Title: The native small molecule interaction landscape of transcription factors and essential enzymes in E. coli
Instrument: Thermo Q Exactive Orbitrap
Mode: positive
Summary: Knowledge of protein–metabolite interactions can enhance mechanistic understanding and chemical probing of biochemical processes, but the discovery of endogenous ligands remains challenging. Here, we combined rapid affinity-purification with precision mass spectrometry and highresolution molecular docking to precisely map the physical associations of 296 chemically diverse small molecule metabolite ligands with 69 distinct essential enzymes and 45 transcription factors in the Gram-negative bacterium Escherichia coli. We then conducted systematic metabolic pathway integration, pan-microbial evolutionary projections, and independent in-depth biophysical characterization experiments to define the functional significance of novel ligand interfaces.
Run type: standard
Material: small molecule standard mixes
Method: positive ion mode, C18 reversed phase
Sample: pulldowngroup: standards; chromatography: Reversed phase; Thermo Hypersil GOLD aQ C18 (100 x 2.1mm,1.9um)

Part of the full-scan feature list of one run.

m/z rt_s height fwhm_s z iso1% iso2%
315.157 261 2.2e5 7 1 18 -
219.175 261 1.8e5 7 1 18 -
367.145 261 6.1e4 4 - - -
323.185 261 4.9e4 32 - - -
220.146 261 4.2e4 6 - - -
252.173 261 3.3e4 4 - - -
375.200 262 2.6e5 4 1 27 -
289.074 262 1.7e5 6 - - -
288.066 262 1.2e5 6 - - -
241.056 262 6.3e4 4 - - -
306.077 262 3.9e4 4 - - -
281.211 262 3.6e4 114 - - -
590.355 262 3.3e4 8 - - -
430.915 262 2.8e4 9 - - -
438.135 263 1.0e5 4 - - -
269.139 263 9.3e4 6 - - -
312.064 263 8.6e4 4 - - -
279.194 263 5.1e4 40 - - -
228.196 263 4.1e4 6 - - -
390.134 263 2.6e4 4 - - -
347.184 264 2.0e5 7 - - -
271.133 264 1.6e5 7 - - -
616.173 264 7.0e4 6 - - -
430.177 264 6.8e4 4 - - -
409.176 264 5.8e4 6 - - -
331.131 264 5.3e4 4 - - -
259.131 264 5.3e4 6 - - -
305.129 264 2.9e4 4 - - -
369.348 264 2.8e4 6 - - -
257.212 264 2.6e4 7 - - -
282.207 265 1.0e5 4 1 25 -
415.190 265 9.4e4 4 - - -
243.136 265 5.3e4 8 - - -
177.993 265 2.9e4 40 - - -
353.232 265 2.8e4 60 - - -
241.180 265 2.6e4 92 - - -
273.206 266 1.1e5 6 - - -
209.190 266 9.9e4 12 - - -
191.180 266 8.9e4 9 - - -
310.202 266 7.9e4 11 - - -
